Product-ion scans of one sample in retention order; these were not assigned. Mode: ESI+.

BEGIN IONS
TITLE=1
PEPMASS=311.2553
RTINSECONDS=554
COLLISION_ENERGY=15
132.0922 19
132.9859 11
135.0657 12
146.9456 13
149.0141 12
150.0279 10
160.0841 23
161.9852 10
168.0554 14
184.8879 78
187.1481 14
208.0863 25
248.2433 15
256.1072 22
259.1395 15
266.1339 25
271.1522 16
311.2569 100
END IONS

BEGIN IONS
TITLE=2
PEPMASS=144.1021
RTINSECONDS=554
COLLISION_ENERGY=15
131.0723 10
144.1019 100
END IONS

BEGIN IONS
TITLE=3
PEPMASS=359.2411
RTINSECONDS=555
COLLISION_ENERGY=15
173.0975 4
184.8918 3
198.9922 3
206.1178 3
218.0963 6
224.0308 5
234.9786 4
263.1013 6
300.8862 9
326.8407 5
345.3423 4
359.2402 100
END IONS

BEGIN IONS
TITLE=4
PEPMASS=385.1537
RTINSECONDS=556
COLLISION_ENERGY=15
112.0112 44
114.0834 35
133.9105 49
138.9014 57
164.9405 44
175.9550 41
178.0051 42
183.0381 40
184.0833 34
184.8871 82
229.9151 100
242.2192 55
268.7287 77
272.2673 33
273.0316 68
334.2489 57
356.4196 38
372.1912 38
END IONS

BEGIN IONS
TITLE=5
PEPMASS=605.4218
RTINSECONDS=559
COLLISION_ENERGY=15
166.0842 14
228.0275 14
244.9897 12
268.8541 14
277.0098 15
298.2420 18
300.8141 12
303.1777 14
332.2580 15
344.0235 13
393.0652 20
397.2027 11
432.1580 11
445.7839 35
492.0416 14
521.1651 16
580.0041 20
605.4245 100
END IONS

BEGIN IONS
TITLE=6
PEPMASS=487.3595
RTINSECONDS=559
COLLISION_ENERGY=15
148.9977 4
200.8552 4
216.0263 2
216.8372 3
217.0572 2
241.9206 2
304.8513 3
314.9388 3
337.8365 2
361.0786 4
365.2267 4
367.3482 4
372.9739 2
373.7887 3
395.0757 3
401.3445 3
444.7718 3
487.3578 100
END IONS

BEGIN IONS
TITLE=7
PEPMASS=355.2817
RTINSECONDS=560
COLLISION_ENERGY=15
103.0756 11
149.0888 4
182.8941 11
187.1153 4
188.9926 4
252.1996 5
253.1538 7
271.1527 5
355.2821 100
END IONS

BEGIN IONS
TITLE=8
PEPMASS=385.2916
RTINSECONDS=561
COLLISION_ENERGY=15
122.0295 11
124.8325 8
134.9375 9
144.0280 7
147.0407 10
184.8875 20
196.8374 7
199.0984 7
244.7982 8
252.2406 12
252.8819 8
277.7989 8
298.3152 11
321.7180 10
324.8302 7
333.3464 9
346.9823 8
385.2932 100
END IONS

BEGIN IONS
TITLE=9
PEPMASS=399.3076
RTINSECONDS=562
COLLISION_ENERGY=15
137.0596 7
184.8865 7
202.8727 14
209.9117 8
230.1259 6
246.1816 7
270.7171 9
271.1920 10
279.1825 9
283.1826 8
283.2674 22
287.2076 6
289.1721 15
322.2003 7
326.8353 9
344.3696 7
384.1925 9
399.3076 100
END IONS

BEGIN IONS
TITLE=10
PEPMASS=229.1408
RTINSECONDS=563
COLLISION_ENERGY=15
116.0480 27
124.0875 24
127.0567 34
133.1043 26
141.0605 42
148.0864 31
149.0898 27
160.0846 60
174.1287 100
197.0646 37
END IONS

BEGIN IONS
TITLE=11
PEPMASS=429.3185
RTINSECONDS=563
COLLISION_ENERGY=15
158.0336 19
158.9637 56
184.8860 12
184.8918 28
193.9923 19
269.1293 11
284.8518 11
294.0091 14
302.2450 19
309.2802 13
309.8756 12
312.3004 14
318.0085 15
319.1899 13
357.4415 11
371.1828 11
393.1449 12
429.3197 100
END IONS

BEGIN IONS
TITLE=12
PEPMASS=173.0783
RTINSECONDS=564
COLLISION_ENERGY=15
105.0658 42
106.8933 100
106.9650 58
111.8523 55
112.0189 45
117.0561 55
117.9781 51
124.8652 40
125.1501 47
126.0810 60
129.0694 43
130.0634 82
131.0848 44
134.0706 47
144.0794 71
145.0747 89
154.0836 62
158.0943 56
END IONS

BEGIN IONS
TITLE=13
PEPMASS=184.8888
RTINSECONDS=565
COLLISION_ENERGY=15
131.0679 49
133.0907 100
155.0596 63
157.0928 46
159.1014 61
182.0911 51
END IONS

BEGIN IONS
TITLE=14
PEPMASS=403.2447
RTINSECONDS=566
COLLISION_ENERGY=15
147.1026 26
184.8918 58
200.8649 100
201.8648 47
252.9718 21
269.1283 28
274.0754 24
283.2625 21
293.1328 19
320.7112 22
328.8471 21
361.2332 47
371.1775 22
392.9890 90
403.2409 21
END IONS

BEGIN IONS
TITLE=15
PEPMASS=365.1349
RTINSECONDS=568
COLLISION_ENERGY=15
137.0199 19
184.8900 15
237.1073 36
253.1423 17
261.1312 13
284.1107 12
284.7982 22
302.1673 17
311.0809 13
311.0894 15
324.1265 13
326.9694 18
328.1867 29
331.1754 18
365.1306 35
365.1389 100
END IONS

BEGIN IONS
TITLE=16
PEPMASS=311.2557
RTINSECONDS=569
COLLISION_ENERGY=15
129.8564 4
154.1733 5
156.0795 4
156.8428 5
157.0886 3
174.0110 3
217.1448 3
222.1075 3
223.0976 3
233.7709 3
243.7361 5
253.2391 3
256.1227 3
258.2952 3
273.1178 3
281.2794 8
306.8987 3
311.2568 100
END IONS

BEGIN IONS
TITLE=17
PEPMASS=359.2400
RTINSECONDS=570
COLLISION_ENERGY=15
119.1091 3
130.9027 2
155.0480 4
211.0725 3
225.0355 3
232.0698 2
253.9302 3
264.8699 3
280.1223 4
290.2086 4
290.3316 3
292.0097 3
302.0718 2
325.3437 3
326.8525 2
329.3738 2
359.2395 100
END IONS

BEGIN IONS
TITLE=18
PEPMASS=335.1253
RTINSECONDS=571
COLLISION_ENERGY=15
119.8545 87
121.0661 77
145.0800 47
149.0236 47
172.0857 53
182.8967 67
200.8665 60
207.0253 67
266.2450 80
267.1486 53
277.1774 83
319.0777 100
END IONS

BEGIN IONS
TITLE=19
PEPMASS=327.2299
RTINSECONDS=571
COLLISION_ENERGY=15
117.0690 40
135.0031 33
161.0213 59
184.8853 100
184.8918 42
193.0453 27
200.8651 28
208.1917 26
224.1183 38
227.2038 41
229.1222 33
269.2530 26
288.2016 53
END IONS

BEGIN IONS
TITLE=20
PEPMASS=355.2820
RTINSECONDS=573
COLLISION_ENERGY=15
102.0876 2
120.9048 3
121.1248 3
136.0616 4
142.0592 2
197.7913 2
198.0792 3
215.2398 2
233.9146 2
243.1583 3
257.9828 3
261.0683 10
308.2524 2
314.7357 2
315.1882 2
329.0750 2
334.3092 2
355.2809 100
END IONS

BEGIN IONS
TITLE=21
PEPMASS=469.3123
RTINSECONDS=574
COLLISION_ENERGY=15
172.0326 20
184.8919 33
186.8884 16
186.9099 12
200.8611 61
225.7956 26
249.8222 15
268.8508 13
280.8118 26
286.1534 18
293.3611 24
322.9711 25
339.1823 16
345.2384 16
356.2249 12
396.8284 16
397.2826 18
469.3129 100
END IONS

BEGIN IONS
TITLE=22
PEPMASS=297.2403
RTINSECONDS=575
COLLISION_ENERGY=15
119.0649 31
145.0905 27
161.0156 100
163.0348 33
184.8901 86
194.0306 45
202.1588 31
209.0675 43
241.1114 41
257.2671 37
282.1341 39
297.2373 31
END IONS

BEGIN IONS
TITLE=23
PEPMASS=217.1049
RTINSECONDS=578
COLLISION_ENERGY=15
108.0833 36
109.0746 40
115.0560 74
120.0913 48
132.0823 88
133.0746 64
134.0688 48
135.1073 100
139.1274 50
143.0727 36
152.0201 62
159.0932 43
162.0922 48
176.1085 33
203.0890 33
217.1048 86
END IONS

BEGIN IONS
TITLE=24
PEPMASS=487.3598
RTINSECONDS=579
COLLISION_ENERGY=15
159.0384 18
166.0596 15
170.9429 18
201.1029 21
215.0667 18
216.9255 73
224.8863 25
251.1507 18
259.1635 28
284.8535 19
329.2658 18
351.1519 37
353.1370 26
382.2458 26
419.3221 15
439.3633 100
447.3491 29
457.3097 21
END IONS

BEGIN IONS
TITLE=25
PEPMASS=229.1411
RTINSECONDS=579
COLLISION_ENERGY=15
105.0426 35
105.0491 37
109.0389 74
117.0427 53
147.0902 42
149.0937 86
152.1440 65
159.1041 93
161.0801 77
162.1068 53
170.0683 47
174.0700 40
186.1333 100
187.1125 51
192.1639 40
211.8059 63
229.1416 54
END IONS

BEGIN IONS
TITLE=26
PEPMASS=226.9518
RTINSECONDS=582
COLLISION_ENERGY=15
106.0629 58
122.0730 33
122.1008 33
122.1367 48
134.0733 69
134.0960 46
148.0862 35
159.0903 42
160.0872 39
170.0658 69
171.1033 31
184.0534 48
185.0643 38
189.1097 100
191.0708 73
199.1172 50
200.1873 44
213.1100 71
END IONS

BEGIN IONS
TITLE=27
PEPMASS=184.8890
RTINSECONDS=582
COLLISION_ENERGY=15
130.0672 49
144.0774 66
147.9438 100
157.1255 58
161.1052 44
169.0004 83
183.0887 46
END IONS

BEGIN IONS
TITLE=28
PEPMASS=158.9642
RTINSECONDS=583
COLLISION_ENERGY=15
107.0756 59
117.0443 37
119.0613 74
131.0727 33
135.1046 67
147.0757 100
END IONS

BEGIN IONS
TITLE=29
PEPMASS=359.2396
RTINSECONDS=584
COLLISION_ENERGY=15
141.9239 5
142.9881 8
158.9773 7
165.8598 5
178.9785 6
184.8862 6
249.7621 6
254.0665 5
261.9859 6
264.7179 5
266.8227 6
284.1091 5
290.0979 9
290.9581 5
292.1962 6
307.9025 6
356.8122 5
359.2411 100
END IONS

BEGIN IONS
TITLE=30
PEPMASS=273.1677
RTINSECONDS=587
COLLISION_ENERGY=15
107.0784 16
120.0822 23
150.1018 23
151.0881 15
158.0969 31
160.1111 31
162.0752 15
162.1138 24
164.0944 19
177.1499 44
180.0806 28
182.0854 16
201.0482 43
228.0270 19
233.1430 26
246.1840 15
273.1657 100
END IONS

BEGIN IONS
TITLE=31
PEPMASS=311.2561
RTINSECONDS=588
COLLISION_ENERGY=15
174.1295 55
175.0865 93
181.9688 62
182.0824 100
184.8960 52
185.8918 79
187.0751 55
191.0013 83
203.0600 72
245.1351 66
254.1425 90
266.9969 69
271.1464 55
278.0849 62
278.9820 55
283.2005 55
END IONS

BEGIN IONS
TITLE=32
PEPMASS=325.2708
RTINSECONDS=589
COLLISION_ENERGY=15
128.0710 37
143.8591 21
147.9781 35
162.8401 32
169.9663 24
179.0153 24
211.1666 37
222.0342 36
242.1354 27
257.2850 23
258.8470 27
282.1252 26
284.1090 37
287.1973 21
296.7465 34
296.7704 30
311.2390 21
325.2740 100
END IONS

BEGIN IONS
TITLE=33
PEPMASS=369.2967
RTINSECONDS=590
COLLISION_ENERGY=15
109.1037 4
112.9722 3
136.0182 4
145.8141 6
147.9993 5
217.0858 3
223.0905 3
297.7003 12
301.2105 5
325.2050 4
327.9683 5
351.2331 5
354.1799 3
361.0496 4
369.2969 100
END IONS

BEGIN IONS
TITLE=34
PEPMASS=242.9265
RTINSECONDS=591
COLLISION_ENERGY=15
124.0892 39
144.0806 56
163.1018 78
164.0924 100
165.0980 83
184.8919 83
188.0795 75
189.1157 56
190.0659 83
202.1588 39
203.1388 39
214.1600 86
215.1378 78
END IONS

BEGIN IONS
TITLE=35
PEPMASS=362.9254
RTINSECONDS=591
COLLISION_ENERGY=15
165.1233 63
184.8960 100
264.1909 40
264.2300 69
279.1239 54
279.1531 43
305.1628 83
306.1563 51
344.8508 46
END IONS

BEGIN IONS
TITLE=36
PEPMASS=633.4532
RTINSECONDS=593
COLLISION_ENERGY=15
115.0352 19
129.0573 25
158.9647 100
184.8911 25
209.0157 19
216.8395 19
226.9488 19
232.8996 28
271.9268 18
294.9337 22
311.1262 19
339.7618 24
354.7198 18
355.2554 31
362.9297 22
513.8939 23
573.3466 20
633.4567 52
END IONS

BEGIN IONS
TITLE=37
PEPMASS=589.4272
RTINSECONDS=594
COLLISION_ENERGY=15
114.8952 46
157.1779 21
175.9539 48
184.8919 55
184.9840 47
200.8635 21
242.8537 21
243.2859 26
307.1588 25
329.1027 27
336.6777 26
381.3135 28
383.1641 26
384.7629 22
397.1971 53
444.4873 25
520.7789 24
589.4324 100
END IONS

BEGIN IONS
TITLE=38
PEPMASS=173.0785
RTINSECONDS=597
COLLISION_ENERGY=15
104.0934 43
107.0287 46
108.8690 41
117.0402 46
121.1050 70
127.0875 41
130.1430 70
131.8689 57
133.1661 72
135.0932 91
135.1049 100
142.0414 78
144.0802 63
150.1794 46
156.1461 43
158.0966 43
159.1075 43
161.0931 48
END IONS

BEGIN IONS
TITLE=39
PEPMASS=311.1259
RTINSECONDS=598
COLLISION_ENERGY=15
107.9666 67
144.0230 50
159.9336 87
167.0630 53
176.0980 53
182.0997 60
184.8886 67
215.0908 70
218.8495 50
224.9155 47
238.1314 77
250.0612 100
255.1272 57
257.0981 77
271.9777 50
311.1277 63
END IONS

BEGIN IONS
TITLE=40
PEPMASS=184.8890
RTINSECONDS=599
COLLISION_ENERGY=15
110.0742 97
126.0947 100
143.1055 62
148.0895 93
168.0815 59
171.1062 62
172.1108 52
END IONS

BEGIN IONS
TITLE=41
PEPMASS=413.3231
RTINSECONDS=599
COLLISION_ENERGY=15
135.0047 8
187.8904 9
219.0234 10
232.7737 10
273.0775 8
295.1661 12
339.7615 18
345.1282 26
347.7846 11
373.1620 8
384.2830 22
386.1387 13
395.9947 9
413.3227 100
END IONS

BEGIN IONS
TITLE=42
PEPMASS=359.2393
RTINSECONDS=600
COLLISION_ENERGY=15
129.0511 8
157.9676 6
158.0335 7
169.0523 7
173.0762 6
200.8661 8
246.1198 7
253.0979 6
253.7734 6
293.1829 6
297.0551 12
304.3063 7
306.6708 9
315.1269 6
317.9250 9
337.7854 6
353.7896 6
359.2410 100
END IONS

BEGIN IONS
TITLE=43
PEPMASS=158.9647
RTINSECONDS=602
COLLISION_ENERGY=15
118.0652 51
118.0730 36
121.0882 42
122.0838 100
133.0658 64
134.0811 42
140.0469 33
143.0716 60
146.0831 84
END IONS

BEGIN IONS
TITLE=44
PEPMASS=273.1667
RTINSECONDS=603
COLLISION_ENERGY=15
120.0553 12
121.0783 8
128.0552 8
133.0629 17
135.0567 8
144.0823 10
161.0813 20
162.1144 8
172.0879 7
188.0853 12
192.1138 9
194.1295 17
201.0583 20
204.1407 8
217.0995 8
218.1155 16
231.1060 10
273.1690 100
END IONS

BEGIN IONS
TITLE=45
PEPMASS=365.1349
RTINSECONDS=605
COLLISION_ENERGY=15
242.1113 42
274.1962 31
277.1358 25
365.1323 100
END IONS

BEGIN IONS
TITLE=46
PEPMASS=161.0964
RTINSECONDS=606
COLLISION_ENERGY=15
116.0475 50
144.9052 50
146.0725 100
147.1025 67
150.0242 77
END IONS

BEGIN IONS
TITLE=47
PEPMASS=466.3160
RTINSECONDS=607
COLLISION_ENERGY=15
128.9601 32
158.0336 100
229.0415 86
273.0704 28
283.0521 42
284.8465 56
334.1411 32
340.1564 46
395.0149 28
400.1133 56
427.2141 40
437.2039 42
END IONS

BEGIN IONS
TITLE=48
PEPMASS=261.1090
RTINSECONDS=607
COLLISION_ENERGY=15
109.9056 95
121.0969 46
134.0940 62
136.0771 54
141.1861 38
143.0749 62
157.0898 72
174.1199 51
176.1425 100
194.0440 41
203.0783 38
206.1215 44
218.1172 46
229.8904 67
239.1917 38
247.1340 87
END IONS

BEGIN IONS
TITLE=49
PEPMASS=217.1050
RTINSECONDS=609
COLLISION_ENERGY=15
106.0644 47
107.9621 44
108.8881 39
117.9065 50
122.0052 39
136.0870 47
149.0729 33
153.0566 35
157.9017 39
158.1215 42
183.0413 38
186.1013 42
189.2433 36
194.8982 53
195.9531 48
196.7959 30
211.0371 35
217.1033 100
END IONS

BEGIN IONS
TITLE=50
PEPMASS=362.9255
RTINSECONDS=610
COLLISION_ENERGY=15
147.0413 76
178.0969 41
184.8883 78
209.0849 51
217.1902 44
235.1640 66
251.1270 61
262.1596 100
334.9058 63
344.8097 83
350.3676 73
END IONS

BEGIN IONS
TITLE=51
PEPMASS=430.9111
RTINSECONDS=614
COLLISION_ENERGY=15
137.0730 54
158.9633 91
185.8887 100
243.1119 30
249.0085 35
268.1325 44
311.2916 42
328.2299 47
374.2369 60
396.7845 58
END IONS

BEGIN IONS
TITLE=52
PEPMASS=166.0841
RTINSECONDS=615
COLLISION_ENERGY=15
108.0469 41
109.0765 54
118.0514 41
124.0879 48
129.8329 65
135.0886 65
148.1222 54
150.0229 38
151.1104 76
152.0656 100
END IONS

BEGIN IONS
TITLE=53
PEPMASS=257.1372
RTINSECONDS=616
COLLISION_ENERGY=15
108.0778 72
149.0814 91
151.0567 69
159.0911 73
170.0721 45
172.1099 100
184.8546 42
186.1268 70
188.1147 100
199.1015 58
201.1197 61
242.1510 67
255.1546 61
END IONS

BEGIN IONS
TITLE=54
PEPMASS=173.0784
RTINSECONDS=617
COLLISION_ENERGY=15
104.8463 32
105.9671 24
106.8946 46
106.9753 31
108.0807 41
117.0463 31
126.0476 34
126.0633 92
137.1128 29
143.0729 24
147.8244 34
150.8204 34
159.0906 51
159.8705 42
161.0925 25
162.8403 100
165.9496 47
END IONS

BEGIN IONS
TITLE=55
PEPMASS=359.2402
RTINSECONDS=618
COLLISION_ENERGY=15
135.1305 3
138.9943 3
156.9899 3
176.1083 3
176.1359 5
184.8876 3
184.9764 2
244.1284 3
249.1948 6
259.7371 7
265.9090 8
267.0367 5
287.1485 3
326.8368 5
342.7122 6
342.9508 4
359.2416 100
END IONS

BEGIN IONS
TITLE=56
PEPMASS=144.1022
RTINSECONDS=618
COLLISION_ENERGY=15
103.9558 44
144.1034 100
END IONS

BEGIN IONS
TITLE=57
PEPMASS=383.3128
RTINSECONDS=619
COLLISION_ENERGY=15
156.0436 63
182.8971 46
184.8897 80
215.0886 88
225.0969 41
273.0590 46
314.2103 88
318.9739 49
339.0090 56
343.1449 49
383.3095 100
END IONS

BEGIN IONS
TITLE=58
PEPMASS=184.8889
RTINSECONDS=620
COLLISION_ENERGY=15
107.0600 39
129.0694 48
129.9245 51
131.8666 49
133.1107 55
147.0437 49
151.9095 55
155.1885 80
158.8451 44
159.0886 37
162.1061 63
167.8459 100
169.9263 47
174.1113 51
175.9058 43
175.9444 53
179.0076 53
182.2165 92
END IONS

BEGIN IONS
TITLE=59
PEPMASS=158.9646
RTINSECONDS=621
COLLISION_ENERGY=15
118.0402 63
121.0731 48
132.0860 38
136.1321 98
143.0704 100
151.9282 57
153.1023 58
END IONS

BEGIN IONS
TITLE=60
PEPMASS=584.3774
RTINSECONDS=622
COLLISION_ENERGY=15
157.8301 18
184.8866 8
193.0452 7
270.0631 7
314.8491 12
315.1884 9
341.9054 6
354.1196 7
380.8660 8
383.1221 9
385.4090 14
400.4917 7
404.7479 9
463.7148 8
533.0999 11
557.1791 8
567.5810 7
584.3751 100
END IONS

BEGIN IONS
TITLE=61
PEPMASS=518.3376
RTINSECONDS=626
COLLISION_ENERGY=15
178.0311 53
229.9835 67
252.8790 72
268.1413 72
296.8997 58
299.8865 53
315.1343 53
315.1660 56
319.9292 67
338.9645 69
342.2519 58
344.1102 53
400.2577 56
455.7535 56
479.1585 56
483.6731 50
495.2826 100
500.1883 53
END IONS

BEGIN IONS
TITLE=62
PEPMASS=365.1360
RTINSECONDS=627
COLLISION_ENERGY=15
142.9749 29
147.0079 59
243.0154 80
283.1516 41
308.0116 29
308.8234 61
321.2047 32
365.1406 100
END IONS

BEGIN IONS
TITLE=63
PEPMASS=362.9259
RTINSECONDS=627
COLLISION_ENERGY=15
128.9530 55
149.0215 48
158.9609 100
158.9659 23
173.0610 53
184.8869 79
188.1572 53
199.1459 62
280.1391 79
307.1510 43
END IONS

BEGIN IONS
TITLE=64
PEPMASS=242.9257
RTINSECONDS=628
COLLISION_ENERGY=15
102.1287 70
144.0832 56
147.9489 100
148.0847 53
152.0038 91
153.0562 53
155.8924 53
161.1772 98
174.2008 60
175.9822 93
183.9686 70
198.8064 98
200.1380 79
200.7952 81
200.8447 91
206.0443 67
207.8363 56
233.9512 60
END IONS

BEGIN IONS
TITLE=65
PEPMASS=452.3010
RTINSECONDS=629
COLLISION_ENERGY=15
134.0184 69
136.0072 100
142.9384 81
151.8448 69
161.8771 48
165.0129 46
168.8181 40
182.0450 58
304.8495 42
319.1087 42
332.9556 60
343.1339 42
358.2158 50
375.8707 58
378.2960 48
407.7698 44
434.1880 88
446.3401 69
END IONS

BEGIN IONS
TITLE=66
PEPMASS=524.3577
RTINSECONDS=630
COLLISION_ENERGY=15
137.0750 5
184.8892 16
204.0345 5
238.8838 10
242.8497 11
252.8766 20
253.8742 10
271.3209 8
320.8631 8
322.8643 6
327.1981 7
362.3967 13
374.3037 5
381.6809 6
409.1966 4
450.1898 4
453.2209 5
524.3636 100
END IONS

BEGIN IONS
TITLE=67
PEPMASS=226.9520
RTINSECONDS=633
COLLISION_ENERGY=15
106.0642 39
109.0662 95
121.0753 36
132.0798 82
134.0984 100
142.0851 62
147.0768 41
170.0910 82
172.0869 39
179.1801 77
223.2715 54
END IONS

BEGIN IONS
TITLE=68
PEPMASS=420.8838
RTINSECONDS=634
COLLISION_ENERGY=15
115.1127 29
148.0348 35
158.0322 47
158.9650 35
159.9678 37
207.0231 29
216.0688 37
216.9198 57
270.3095 100
353.2434 45
403.1753 43
END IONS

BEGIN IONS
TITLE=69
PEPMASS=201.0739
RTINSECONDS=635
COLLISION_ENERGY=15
117.0613 93
118.1320 59
121.0731 83
123.0819 72
132.0804 69
145.0886 66
148.0838 76
159.0903 76
174.1012 76
185.0831 100
END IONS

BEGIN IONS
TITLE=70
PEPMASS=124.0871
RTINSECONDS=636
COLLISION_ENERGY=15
107.0392 100
107.8938 89
116.0517 73
END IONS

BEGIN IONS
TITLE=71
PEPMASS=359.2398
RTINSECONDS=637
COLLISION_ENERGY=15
149.1145 3
184.9809 5
210.0875 3
224.0297 8
246.0341 3
281.0752 3
352.4140 10
359.2378 100
END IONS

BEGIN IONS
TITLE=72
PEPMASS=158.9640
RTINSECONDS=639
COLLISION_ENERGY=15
121.0773 24
122.0584 68
135.0669 29
143.0733 100
143.0790 15
147.0755 27
END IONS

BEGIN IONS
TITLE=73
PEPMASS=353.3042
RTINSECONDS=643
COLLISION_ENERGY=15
148.9807 37
210.0954 39
217.0485 47
226.9541 74
231.0917 53
271.1504 100
END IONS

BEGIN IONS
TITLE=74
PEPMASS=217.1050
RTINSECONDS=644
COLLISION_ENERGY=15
104.8736 46
109.8780 31
117.0687 22
125.1282 32
130.9403 29
137.0119 23
138.1169 22
139.8788 20
147.0901 22
160.0904 36
162.0910 34
169.8542 33
189.8053 100
200.1020 29
202.8915 23
208.9249 34
210.0574 33
217.1049 47
END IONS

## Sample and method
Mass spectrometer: Waters SYNAPT G2-S
